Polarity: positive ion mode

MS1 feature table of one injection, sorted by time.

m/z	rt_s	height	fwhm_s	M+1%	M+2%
112.516	535	1.0e1	21	-	-
139.989	536	2.6e1	3	-	-
142.972	536	1.4e1	3	-	-
102.097	537	1.4e1	4	-	-
158.001	537	1.5e1	5	-	-
155.001	538	3.2e1	12	-	-
114.970	538	1.4e1	8	-	-
117.962	539	1.2e1	7	-	-
110.020	540	2.9e1	29	-	-
186.966	541	3.3e1	4	-	-
130.972	541	3.5e1	3	-	-
158.007	541	1.8e1	5	-	-
112.963	542	1.7e1	3	-	-
487.112	543	4.5e1	7	-	-
829.274	543	1.3e1	4	-	-
265.108	543	9.4e0	2	-	-
419.231	543	5.6e1	7	20	-
795.348	543	5.5e1	5	65	-
369.178	543	5.3e1	5	-	-
826.279	543	5.1e1	4	78	-
489.111	543	4.0e1	5	-	-
366.056	543	4.0e1	5	-	-
102.091	543	2.2e1	16	-	-
127.041	543	1.1e1	6	-	-
147.072	544	2.8e1	4	-	-
321.048	544	2.5e1	3	-	-
247.013	544	1.2e1	4	-	-
410.163	544	3.4e1	5	-	-
119.051	544	1.9e1	4	-	-
221.053	544	1.6e1	4	-	-
113.965	545	5.1e1	5	-	-
122.066	545	1.6e1	5	-	-
288.291	545	3.7e1	5	-	-
112.965	545	1.4e1	6	-	-
139.990	546	2.8e1	9	-	-
115.968	546	2.3e1	32	-	-
475.260	547	3.0e1	7	-	-
111.522	547	1.3e1	10	-	-
154.998	548	3.1e1	11	-	-
405.221	548	3.7e1	3	-	-
182.983	549	2.7e1	4	-	-
159.974	549	1.4e1	7	-	-
488.262	550	2.9e1	4	-	-
489.260	550	2.2e1	5	-	-
791.386	551	2.4e1	4	-	-
467.232	551	3.7e1	5	-	-
369.179	551	2.8e1	4	-	-
101.076	551	1.1e1	4	-	-
389.197	552	5.5e1	5	-	-
155.003	552	3.6e1	13	-	-
425.145	552	2.5e1	4	-	-
111.985	552	1.8e1	6	-	-
102.091	552	1.5e1	3	-	-
795.356	552	2.3e1	5	-	-
201.010	552	1.5e1	7	-	-
112.962	553	1.7e1	4	-	-
143.961	554	1.6e1	6	-	-
293.208	554	9.1e0	5	-	-
130.970	556	4.8e1	29	-	-
258.893	556	1.2e1	4	-	-
112.520	556	1.2e1	4	-	-
201.014	556	3.3e1	6	-	-
102.092	556	1.3e1	6	-	-
130.008	559	1.1e1	8	-	-
102.096	559	1.5e1	6	-	-
288.304	559	1.0e1	6	-	-
182.987	560	3.0e1	4	-	-
158.004	560	2.0e1	10	-	-
186.962	561	4.2e1	3	-	-
201.009	561	2.7e1	12	-	-
171.996	563	1.1e1	7	-	-
110.019	563	3.1e1	11	-	-
113.017	563	1.3e1	18	-	-
112.964	564	1.6e1	14	-	-
111.983	565	1.9e1	7	-	-
304.290	566	1.2e1	3	-	-
140.997	566	1.0e1	6	-	-
111.523	566	2.0e1	4	-	-
139.990	567	1.9e1	5	-	-
112.959	567	1.1e1	8	-	-
128.954	568	4.8e1	10	-	-
130.012	568	1.4e1	5	-	-
201.013	569	2.2e1	3	-	-
112.519	569	1.2e1	10	-	-
169.982	569	1.0e1	3	-	-
158.010	570	1.7e1	9	-	-
139.985	570	3.0e1	4	-	-
100.510	571	3.1e1	22	-	-
111.521	571	2.7e1	7	-	-
241.892	572	1.9e1	4	-	-
241.887	574	2.0e1	14	-	-
114.971	574	1.6e1	9	-	-
159.971	574	1.6e1	8	-	-
143.963	574	2.6e1	8	-	-
128.957	575	3.8e1	3	-	-
102.091	575	1.5e1	10	-	-
111.989	576	1.8e1	7	-	-
158.005	576	1.8e1	5	-	-
130.971	577	3.9e1	14	-	-
128.953	577	3.6e1	3	-	-
184.982	577	1.6e1	5	-	-
117.965	577	1.1e1	5	-	-
275.207	578	2.1e1	8	-	-
100.012	578	1.1e1	11	-	-
156.996	578	9.7e0	5	-	-
155.001	578	3.6e1	9	-	-
115.970	578	2.1e1	10	-	-
143.959	582	1.9e1	6	-	-
182.986	583	3.1e1	7	-	-
102.096	584	1.8e1	4	-	-
169.981	584	1.0e1	3	-	-
155.002	585	2.5e1	5	-	-
115.966	588	2.3e1	11	-	-
186.959	588	4.1e1	3	-	-
201.012	589	2.4e1	13	-	-
143.964	589	2.3e1	13	-	-
275.202	589	1.5e1	3	-	-
130.006	589	9.4e0	5	-	-
183.085	590	4.3e1	12	-	-
139.987	590	2.7e1	6	-	-
241.888	590	1.9e1	7	-	-
142.964	590	1.2e1	7	-	-
145.954	590	1.0e1	5	-	-
154.999	591	2.9e1	3	-	-
169.984	593	1.6e1	4	-	-
186.960	593	3.9e1	4	-	-
241.893	593	2.4e1	7	-	-
115.970	595	2.4e1	7	-	-
111.981	596	1.6e1	4	-	-
128.955	598	3.9e1	20	-	-
156.975	599	1.3e1	5	-	-
159.968	599	1.0e1	4	-	-
184.994	599	1.6e1	5	-	-
460.279	600	3.7e1	10	-	-
155.001	600	2.6e1	6	-	-
117.962	600	1.3e1	2	-	-
115.968	601	2.4e1	12	-	-
318.306	602	2.2e1	7	-	-
158.009	602	2.0e1	7	-	-
102.089	602	1.0e1	5	-	-
182.990	603	2.1e1	3	-	-
100.510	603	3.5e1	15	-	-
139.994	603	2.7e1	5	-	-
113.017	603	1.2e1	9	-	-
100.018	604	9.7e0	3	-	-
117.956	604	1.1e1	5	-	-
186.960	605	3.6e1	5	-	-
130.970	605	3.6e1	26	-	-
201.012	606	1.6e1	6	-	-
139.990	607	3.0e1	2	-	-
169.988	607	1.0e1	5	-	-
112.519	609	1.2e1	8	-	-
100.015	609	1.0e1	6	-	-
415.223	610	3.8e1	4	-	-
115.964	610	1.7e1	3	-	-
145.934	610	1.6e1	6	-	-
112.959	610	1.5e1	6	-	-
113.019	610	1.0e1	8	-	-
110.020	610	3.6e1	57	-	-
143.965	610	1.9e1	4	-	-
169.979	611	1.1e1	5	-	-
114.969	611	1.6e1	4	-	-
182.989	612	2.4e1	7	-	-
111.518	613	1.8e1	5	-	-
135.125	613	1.2e1	4	-	-
366.659	614	2.5e1	6	-	-
285.123	614	1.4e1	4	-	-
368.150	614	6.1e1	7	-	-
498.317	614	5.8e1	3	-	-
186.963	614	3.2e1	6	-	-
516.330	614	1.8e1	3	-	-
1043.538	614	1.6e1	3	-	-
731.794	614	1.5e1	3	-	-
741.279	614	1.2e1	4	-	-
367.657	615	5.6e1	7	-	-
569.255	615	3.4e1	10	-	-
571.248	615	3.3e1	4	-	-
368.657	615	2.7e1	7	-	-
615.303	615	2.6e1	3	-	-
143.961	615	2.5e1	12	-	-
406.187	615	2.0e1	4	-	-
715.339	615	1.2e1	4	-	-
704.334	615	5.1e1	6	-	-
367.651	615	4.7e1	4	-	-
661.365	615	2.2e1	4	-	-
779.299	615	2.0e1	9	-	-
140.996	615	1.4e1	8	-	-
700.362	616	6.0e1	7	-	-
360.318	616	2.5e1	5	-	-
708.436	616	1.1e1	4	-	-
615.311	617	1.9e1	3	-	-
741.290	617	1.4e1	5	-	-
733.299	618	2.9e1	5	-	-
102.096	618	1.5e1	4	-	-
128.953	618	3.5e1	5	-	-
474.258	619	1.6e1	3	-	-
100.016	619	1.0e1	7	-	-
696.405	620	1.9e1	4	-	-
678.381	620	1.6e1	6	-	-
243.217	620	1.3e1	4	-	-
261.231	621	4.9e1	6	-	-
130.010	621	9.2e0	4	-	-
143.964	622	2.2e1	5	-	-
184.991	622	2.0e1	5	-	-
478.272	622	1.5e1	2	-	-
115.966	623	2.5e1	8	-	-
355.281	623	1.3e1	5	-	-
159.973	623	1.3e1	3	-	-
158.007	623	1.7e1	4	-	-
112.960	623	1.1e1	8	-	-
366.158	625	5.2e1	5	-	-
492.273	625	4.1e1	5	23	-
732.297	625	2.5e1	6	-	-
706.838	626	1.3e1	3	-	-
498.317	626	3.9e1	4	28	-
660.369	626	3.2e1	2	-	-
114.973	627	1.3e1	3	-	-
144.985	627	1.2e1	7	-	-
154.998	628	2.4e1	5	-	-
102.097	628	1.6e1	7	-	-
474.257	628	1.1e1	4	-	-
100.508	629	3.3e1	7	-	-
241.891	629	2.7e1	5	-	-
412.206	629	9.4e0	6	-	-
477.286	630	3.8e1	3	-	-
182.980	630	2.2e1	6	-	-
143.961	630	2.5e1	12	-	-
293.216	630	2.3e1	10	-	-
700.371	631	5.3e1	4	-	-
705.333	631	4.4e1	3	78	-
128.952	631	2.8e1	4	-	-
677.384	631	2.7e1	9	48	-
201.004	631	1.7e1	3	-	-
285.125	631	1.6e1	4	-	-
702.344	631	1.3e1	4	-	-
130.009	631	9.2e0	6	-	-
733.297	631	2.3e1	5	-	-
569.259	631	1.5e1	5	-	-
100.013	631	1.4e1	18	-	-
366.154	632	3.9e1	4	-	-
111.524	632	1.9e1	6	-	-
262.223	632	1.7e1	3	-	-
158.008	632	1.3e1	5	-	-
159.971	632	1.2e1	5	-	-
700.362	632	5.3e1	9	-	-
367.651	632	2.5e1	7	-	-
367.657	633	2.7e1	4	-	-
139.989	633	2.4e1	5	-	-
701.342	633	2.2e1	5	-	-
241.892	633	1.9e1	8	-	-
468.314	633	1.8e1	4	-	-
112.962	633	1.5e1	6	-	-
112.518	633	1.2e1	9	-	-
366.379	634	1.0e1	3	-	-
261.228	634	4.8e1	10	-	-
155.000	634	3.3e1	5	-	-
497.312	634	3.2e1	11	-	-
705.345	634	2.0e1	3	-	-
101.073	634	1.2e1	7	-	-
732.302	635	2.1e1	6	-	-
477.289	635	4.9e1	3	-	-
521.275	636	2.8e1	6	-	-
659.367	636	2.5e1	5	-	-
569.238	636	1.6e1	5	-	-
130.969	636	2.6e1	4	-	-
492.274	636	1.7e1	8	-	-
102.093	636	1.6e1	14	-	-
111.988	636	1.5e1	7	-	-
117.960	636	1.0e1	10	-	-
115.967	637	2.4e1	21	-	-
143.965	637	1.7e1	4	-	-
617.269	637	1.3e1	8	-	-
114.971	637	1.0e1	5	-	-
695.411	637	5.2e1	7	-	-
140.996	637	1.5e1	7	-	-
139.991	638	3.0e1	14	-	-
596.300	639	1.0e1	5	-	-
275.208	639	2.0e1	4	-	-
112.519	640	1.5e1	7	-	-
111.984	640	1.5e1	9	-	-
354.276	641	5.8e1	5	-	-
335.265	642	4.8e1	6	-	-
700.366	642	3.5e1	4	-	-
128.955	642	3.4e1	19	-	-
309.212	642	1.0e1	4	-	-
731.307	642	5.0e1	4	-	-
577.291	644	2.0e1	3	-	-
158.005	645	1.6e1	9	-	-
117.958	645	1.0e1	3	-	-
142.968	646	1.1e1	5	-	-
112.963	646	1.0e1	6	-	-
182.982	646	2.8e1	14	-	-
1046.558	646	1.0e1	3	-	-
520.284	647	4.7e1	6	-	-
130.969	647	2.7e1	4	-	-
184.990	647	3.1e1	10	-	-
115.971	647	2.6e1	5	-	-
171.989	648	1.0e1	5	-	-
492.278	649	1.5e1	3	-	-
112.518	649	1.5e1	10	-	-
100.510	649	3.7e1	47	-	-
100.014	649	1.1e1	6	-	-
182.994	650	1.5e1	4	-	-
140.996	650	1.4e1	7	-	-
117.959	650	9.2e0	5	-	-
143.960	650	2.3e1	11	-	-
159.969	650	1.5e1	4	-	-
141.002	650	1.5e1	6	-	-
145.953	650	1.2e1	2	-	-
494.312	651	1.0e1	8	-	-
111.520	652	2.4e1	14	-	-
331.135	653	2.1e1	3	-	-
259.210	653	1.7e1	4	-	-
130.013	653	1.5e1	4	-	-
114.973	653	9.5e0	7	-	-
184.987	653	2.3e1	3	-	-
130.970	654	2.8e1	14	-	-
100.509	655	3.7e1	6	-	-
139.991	655	3.1e1	3	-	-
520.269	655	2.4e1	6	-	-
128.950	655	2.0e1	4	-	-
279.239	655	1.4e1	4	-	-
110.020	655	3.7e1	66	-	-
332.146	655	9.4e0	4	-	-
1016.558	656	1.2e1	5	-	-
577.274	656	2.5e1	7	-	-
111.985	658	1.3e1	8	-	-
128.955	658	2.5e1	3	-	-
241.889	658	1.9e1	7	-	-
102.093	658	1.3e1	9	-	-
100.012	658	1.3e1	6	-	-
331.143	659	1.6e1	8	-	-
348.143	659	1.7e1	5	-	-
113.018	659	1.4e1	8	-	-
186.967	660	2.9e1	4	-	-
143.964	660	2.7e1	15	-	-
128.952	660	2.6e1	5	-	-
130.966	660	2.2e1	6	-	-
139.989	661	2.8e1	8	-	-
355.292	661	2.3e1	3	-	-
243.887	661	1.4e1	8	-	-
368.155	661	1.1e1	4	-	-
130.010	661	1.0e1	6	-	-
184.986	663	2.1e1	3	-	-
696.426	663	1.2e1	3	-	-
661.400	664	1.0e1	6	-	-
154.998	664	2.6e1	6	-	-
259.210	664	2.1e1	3	-	-
527.238	665	5.3e1	3	-	-
494.322	665	1.4e1	7	-	-
563.169	665	1.3e1	4	-	-
469.236	665	5.5e1	9	31	-
155.002	665	2.1e1	3	-	-
470.250	665	1.5e1	7	-	-
355.296	665	1.2e1	5	-	-
100.015	666	1.0e1	6	-	-
186.959	666	2.1e1	4	-	-
468.124	666	9.2e0	4	-	-
558.169	667	3.9e1	10	-	-
128.955	667	3.0e1	2	-	-
165.990	667	1.1e1	3	-	-
263.239	667	1.0e1	6	-	-
300.986	668	1.9e1	8	-	-
201.015	668	1.4e1	5	-	-
158.964	668	4.7e1	32	-	-
112.965	668	1.4e1	11	-	-
302.981	668	9.4e0	5	-	-
982.541	669	3.2e1	3	-	-
115.965	669	2.7e1	9	-	-
480.310	670	3.9e1	7	-	-
141.001	670	1.2e1	6	-	-
201.008	670	1.4e1	7	-	-
701.371	670	1.0e1	5	-	-
139.991	671	3.4e1	6	-	-
263.242	671	1.1e1	5	-	-
337.283	671	5.6e1	4	-	-
288.635	672	1.9e1	7	-	-
522.095	672	1.3e1	5	-	-
412.215	673	2.3e1	7	39	-
542.328	673	2.3e1	5	-	-
982.549	673	1.3e1	2	-	-
559.171	674	2.4e1	3	-	-
102.094	674	1.2e1	3	-	-
130.011	674	1.0e1	4	-	-
165.985	674	1.3e1	5	-	-
143.962	675	2.4e1	7	-	-
112.519	675	1.8e1	22	-	-
521.137	675	1.0e1	3	-	-
130.969	675	2.5e1	11	-	-
111.984	675	1.6e1	10	-	-
601.277	676	2.0e1	4	-	-
537.309	676	6.2e1	8	-	-
335.267	676	3.5e1	4	-	-
469.238	676	3.4e1	3	-	-
240.099	676	1.8e1	3	-	-
560.384	677	4.1e1	5	-	-
532.351	677	3.5e1	9	-	-
637.208	677	3.0e1	5	-	-
559.179	677	2.3e1	2	-	-
338.281	677	1.7e1	6	-	-
